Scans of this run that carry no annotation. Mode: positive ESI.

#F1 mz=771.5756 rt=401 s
184.074, 26 | 262.253, 9 | 263.256, 5 | 572.540, 5 | 573.544, 25 | 577.518, 5 | 590.549, 6 | 591.554, 32 | 599.501, 9 | 630.545, 7
723.494, 13 | 753.608, 100 | 760.588, 98 | 761.580, 4

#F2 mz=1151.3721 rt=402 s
184.074, 5 | 599.498, 3 | 723.502, 5 | 760.585, 73 | 761.585, 9 | 782.567, 100 | 783.572, 6 | 1151.368, 26

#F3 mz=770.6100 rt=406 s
184.073, 13 | 262.253, 9 | 560.539, 3 | 572.541, 18 | 574.556, 2 | 590.550, 22 | 608.560, 2 | 627.536, 4 | 628.536, 7 | 629.543, 43
752.604, 54 | 770.599, 100

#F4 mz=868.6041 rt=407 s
184.073, 2 | 683.594, 73 | 727.566, 54 | 810.602, 14 | 868.594, 100

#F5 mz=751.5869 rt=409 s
203.179, 6 | 269.226, 4 | 292.299, 5 | 293.304, 4 | 361.274, 90 | 362.278, 100 | 388.292, 4 | 390.277, 70 | 391.281, 60 | 484.283, 8
485.284, 11 | 609.527, 6 | 610.526, 75 | 733.532, 12

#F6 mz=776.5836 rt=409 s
292.301, 3 | 387.290, 100 | 388.260, 8 | 389.305, 16 | 390.277, 47 | 464.317, 2 | 510.298, 8 | 591.568, 6 | 635.539, 43 | 758.546, 4
774.078, 2

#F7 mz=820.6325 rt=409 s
170.058, 1 | 184.073, 14 | 185.076, 1 | 640.569, 1 | 651.536, 14 | 679.555, 4 | 761.584, 4 | 761.627, 1 | 762.591, 39 | 820.630, 100

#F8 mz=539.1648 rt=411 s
264.268, 44 | 265.273, 33 | 281.051, 8 | 282.051, 11 | 282.278, 4 | 283.050, 16 | 283.285, 5 | 284.048, 11 | 418.035, 9 | 506.110, 17
520.509, 13 | 521.511, 100 | 522.138, 12 | 539.165, 70

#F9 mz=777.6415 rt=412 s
184.073, 63 | 361.275, 12 | 362.280, 14 | 387.289, 81 | 388.294, 100 | 389.306, 7 | 390.277, 51 | 391.279, 36 | 416.293, 9 | 417.293, 10
511.300, 6 | 592.575, 10 | 636.543, 84 | 759.564, 9

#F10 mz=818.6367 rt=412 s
184.073, 9 | 633.583, 22 | 677.550, 100 | 760.587, 70

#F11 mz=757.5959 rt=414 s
184.073, 100 | 262.250, 4 | 263.257, 7 | 264.261, 4 | 559.555, 4 | 575.558, 6 | 576.564, 5 | 577.567, 12 | 595.570, 2 | 603.535, 5
616.532, 18 | 631.560, 2 | 739.617, 51

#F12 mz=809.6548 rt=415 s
125.000, 1 | 184.073, 29 | 626.520, 1 | 750.511, 2 | 791.639, 1 | 809.647, 100

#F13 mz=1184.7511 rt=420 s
289.150, 20 | 938.122, 12 | 995.154, 14 | 1051.193, 12 | 1051.690, 13 | 1088.349, 12 | 1088.673, 21 | 1121.356, 30 | 1121.696, 100 | 1122.031, 39
1140.706, 21 | 1174.765, 22 | 1178.725, 15 | 1179.048, 19

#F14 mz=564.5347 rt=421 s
250.251, 4 | 262.252, 53 | 264.266, 4 | 280.266, 8 | 516.515, 3 | 528.505, 8 | 528.524, 3 | 546.521, 100 | 564.542, 32

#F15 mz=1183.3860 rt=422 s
289.150, 12 | 937.112, 11 | 937.610, 8 | 993.649, 11 | 1050.190, 10 | 1087.672, 11 | 1120.353, 36 | 1120.690, 57 | 1123.724, 10 | 1139.709, 9
1173.251, 17 | 1177.715, 10 | 1178.041, 13 | 1183.381, 100

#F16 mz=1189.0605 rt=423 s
289.150, 7 | 937.114, 7 | 1050.196, 6 | 1087.664, 9 | 1120.359, 22 | 1120.693, 35 | 1173.266, 8 | 1173.762, 8 | 1177.707, 9 | 1178.038, 8
1183.384, 71 | 1183.717, 100 | 1184.054, 6 | 1189.059, 7

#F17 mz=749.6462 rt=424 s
184.073, 76 | 185.077, 31 | 186.078, 22 | 285.243, 4 | 313.274, 53 | 314.278, 47 | 341.306, 4 | 342.307, 4 | 551.499, 21 | 552.507, 100
569.511, 5 | 570.513, 26 | 732.563, 4 | 747.212, 3

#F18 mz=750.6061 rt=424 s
184.074, 9 | 185.077, 4 | 186.079, 5 | 313.276, 7 | 314.277, 9 | 315.279, 4 | 361.274, 10 | 387.289, 4 | 390.275, 6 | 552.506, 6
553.510, 15 | 571.523, 4 | 609.524, 6 | 750.612, 100

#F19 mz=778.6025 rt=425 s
184.073, 20 | 339.290, 10 | 386.280, 12 | 387.286, 19 | 388.266, 6 | 388.296, 8 | 389.305, 23 | 390.277, 11 | 391.322, 11 | 392.289, 9
393.297, 6 | 480.310, 11 | 637.553, 100 | 720.591, 57

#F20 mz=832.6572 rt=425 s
184.074, 17 | 633.574, 2 | 773.510, 3 | 774.597, 100

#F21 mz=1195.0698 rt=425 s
289.151, 8 | 994.141, 10 | 1050.690, 13 | 1087.679, 8 | 1120.350, 7 | 1120.691, 37 | 1121.022, 25 | 1139.707, 10 | 1178.028, 12 | 1178.373, 8
1183.720, 100 | 1184.046, 83 | 1189.414, 9 | 1189.759, 7

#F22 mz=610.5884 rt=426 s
59.064, 16 | 252.269, 1 | 264.267, 6 | 282.281, 1 | 337.278, 1 | 338.280, 1 | 534.521, 3 | 534.551, 1 | 552.543, 1 | 574.556, 4
575.498, 3 | 592.569, 14 | 593.505, 1 | 610.588, 100

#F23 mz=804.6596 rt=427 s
184.074, 13 | 663.567, 2 | 703.549, 3 | 746.606, 100 | 804.653, 27

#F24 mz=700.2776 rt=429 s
184.074, 9 | 309.249, 61 | 311.254, 100 | 313.266, 37 | 313.283, 12 | 337.269, 19 | 339.293, 48 | 364.254, 40 | 390.269, 82 | 392.294, 55
436.303, 14 | 559.492, 16 | 595.522, 17 | 644.512, 35

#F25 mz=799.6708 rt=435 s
184.074, 10 | 264.267, 8 | 265.271, 5 | 589.577, 6 | 600.570, 5 | 601.577, 27 | 603.592, 3 | 618.583, 5 | 619.581, 31 | 637.598, 5
781.638, 100 | 788.618, 5

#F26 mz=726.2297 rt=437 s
263.226, 7 | 337.273, 25 | 337.295, 7 | 339.291, 100 | 363.281, 8 | 364.256, 14 | 388.262, 40 | 390.277, 30 | 392.295, 10 | 460.303, 9
585.511, 10 | 585.537, 34 | 683.497, 22 | 708.537, 17

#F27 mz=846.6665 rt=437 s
184.074, 10 | 661.604, 3 | 788.617, 100 | 846.666, 23

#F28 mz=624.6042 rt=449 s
59.064, 11 | 236.239, 6 | 250.251, 11 | 252.271, 4 | 264.270, 21 | 327.241, 5 | 353.268, 15 | 381.305, 12 | 407.311, 6 | 576.571, 26
576.606, 9 | 588.580, 28 | 606.589, 100 | 607.403, 8

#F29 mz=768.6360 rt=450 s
236.236, 1 | 250.257, 2 | 264.268, 6 | 341.308, 1 | 563.538, 1 | 576.569, 1 | 588.569, 16 | 590.587, 2 | 605.544, 2 | 606.582, 5
627.539, 24 | 709.510, 1 | 725.520, 3 | 768.628, 100

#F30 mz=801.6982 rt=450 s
184.073, 13 | 185.076, 4 | 603.584, 6 | 620.596, 12 | 621.601, 63 | 638.607, 17 | 639.611, 100 | 783.650, 3

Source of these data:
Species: Mus musculus
Material: dorsal root ganglia
Treatment: control diet
Strain: C57BL/6
Time: 16 weeks of age
Data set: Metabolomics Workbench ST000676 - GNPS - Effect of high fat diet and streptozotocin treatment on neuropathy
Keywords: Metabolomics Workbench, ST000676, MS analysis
